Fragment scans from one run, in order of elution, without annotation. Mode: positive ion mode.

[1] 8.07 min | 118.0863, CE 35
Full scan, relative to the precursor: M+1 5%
strong (>30%): 72.0242

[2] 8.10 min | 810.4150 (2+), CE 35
strong (>30%): 736.5248 679.9730
medium (5-30%): 1222.4470 1221.5383 1165.5112 1164.6166 1065.4540 788.7719 787.9589 737.4739 722.6027 681.0113 666.0317
weak (<5%): 1066.4603 994.4029 794.0690 792.8138 727.7388

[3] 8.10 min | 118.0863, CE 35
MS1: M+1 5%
strong (>30%): 72.0245

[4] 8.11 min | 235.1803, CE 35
strong (>30%): 86.0402
medium (5-30%): 87.1076

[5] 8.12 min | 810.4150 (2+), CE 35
strong (>30%): 737.0450 736.3043 680.5365 679.8231
medium (5-30%): 1222.5173 1221.4951 1165.5342 1164.5239 1066.5000 1065.3788 994.4692 793.1447 788.5712 787.7966 727.6014 722.7831 666.6224 665.9274

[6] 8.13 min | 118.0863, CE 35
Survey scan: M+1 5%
strong (>30%): 72.0297

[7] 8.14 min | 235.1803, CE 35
strong (>30%): 86.0527
medium (5-30%): 87.1170

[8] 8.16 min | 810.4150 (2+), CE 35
strong (>30%): 736.5039 679.9334
medium (5-30%): 1221.5005 1165.5830 1164.5085 1065.4675 801.6425 792.9664 787.9733 722.5386 665.9860
weak (<5%): 1222.6302 994.3604 793.7828 727.6690 308.2330

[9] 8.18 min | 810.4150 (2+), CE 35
strong (>30%): 736.4619 679.8245
medium (5-30%): 1221.5068 1165.4884 1164.5457 1065.4348 994.3848 793.4700 787.8438 727.7532 722.5261 680.4788 665.9766
weak (<5%): 1222.6874 801.3569 792.7996 788.5555 308.2220

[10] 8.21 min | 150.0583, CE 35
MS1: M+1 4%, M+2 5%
strong (>30%): 132.9879 104.0033

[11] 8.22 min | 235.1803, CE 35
strong (>30%): 86.0350

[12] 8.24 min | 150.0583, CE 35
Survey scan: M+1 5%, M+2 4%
strong (>30%): 132.9965 104.0443

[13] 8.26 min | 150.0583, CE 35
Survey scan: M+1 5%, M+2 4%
strong (>30%): 132.9677 104.0296

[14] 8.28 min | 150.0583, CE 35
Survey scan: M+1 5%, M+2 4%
strong (>30%): 132.9909 103.9962
weak (<5%): 134.0428

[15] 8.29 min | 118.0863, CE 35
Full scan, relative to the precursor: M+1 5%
strong (>30%): 72.0654

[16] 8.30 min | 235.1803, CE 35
strong (>30%): 86.0294
medium (5-30%): 87.1502

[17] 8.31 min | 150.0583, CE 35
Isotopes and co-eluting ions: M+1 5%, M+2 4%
strong (>30%): 133.0211 104.0147
weak (<5%): 134.0257

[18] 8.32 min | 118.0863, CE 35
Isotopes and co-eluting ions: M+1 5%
strong (>30%): 72.0643

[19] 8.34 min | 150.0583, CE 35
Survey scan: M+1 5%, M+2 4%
strong (>30%): 133.0373 104.0548
weak (<5%): 134.0204

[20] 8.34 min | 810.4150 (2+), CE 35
strong (>30%): 736.4504 679.9006
medium (5-30%): 1221.5653 1165.5955 1164.4917 1065.4363 994.3829 801.6426 793.1359 787.9987 722.5203 665.7608
weak (<5%): 1222.5295 727.6520 666.4105

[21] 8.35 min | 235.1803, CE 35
strong (>30%): 86.0771
medium (5-30%): 87.1571

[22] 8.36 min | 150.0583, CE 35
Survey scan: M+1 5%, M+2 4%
strong (>30%): 133.0265 104.0329
weak (<5%): 134.0699

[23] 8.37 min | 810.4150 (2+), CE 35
strong (>30%): 736.4575 679.9651
medium (5-30%): 1221.5090 1165.5399 1164.4410 1065.5114 994.4290 801.7688 793.1810 788.0739 727.7210 722.5235 666.0228
weak (<5%): 1222.5310

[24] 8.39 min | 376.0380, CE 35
strong (>30%): 307.9799
medium (5-30%): 308.9240

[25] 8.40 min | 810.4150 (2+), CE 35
strong (>30%): 736.4606 679.7734
medium (5-30%): 1221.5398 1165.5793 1164.4447 1065.3857 994.3718 801.6148 793.5541 788.1461 722.5660 680.4262 665.8629
weak (<5%): 1222.6476 792.7606 728.0940 666.5309

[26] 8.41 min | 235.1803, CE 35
strong (>30%): 86.0521
medium (5-30%): 87.0574

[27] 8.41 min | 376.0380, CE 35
strong (>30%): 307.9785
medium (5-30%): 308.9715

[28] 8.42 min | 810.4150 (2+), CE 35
strong (>30%): 736.3373 679.9901
medium (5-30%): 1221.4728 1165.5457 1164.5283 1065.3948 994.4134 801.6072 793.2028 787.7884 736.9631 727.7505 722.5067 665.9418
weak (<5%): 1222.4608 1066.5887 788.4977 679.1382

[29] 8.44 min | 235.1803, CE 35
strong (>30%): 86.0381
medium (5-30%): 87.0866

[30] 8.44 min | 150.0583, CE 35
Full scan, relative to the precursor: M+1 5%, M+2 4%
strong (>30%): 133.0008 104.0021
weak (<5%): 134.0236

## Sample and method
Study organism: Cucurbita maxima
Mass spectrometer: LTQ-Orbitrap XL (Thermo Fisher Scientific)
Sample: organism: Cucurbita maxima; tissue: fruit; isolate: KDRI2022_SE67_CM0001
Data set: LC-MS analysis of boiled squash
Accession: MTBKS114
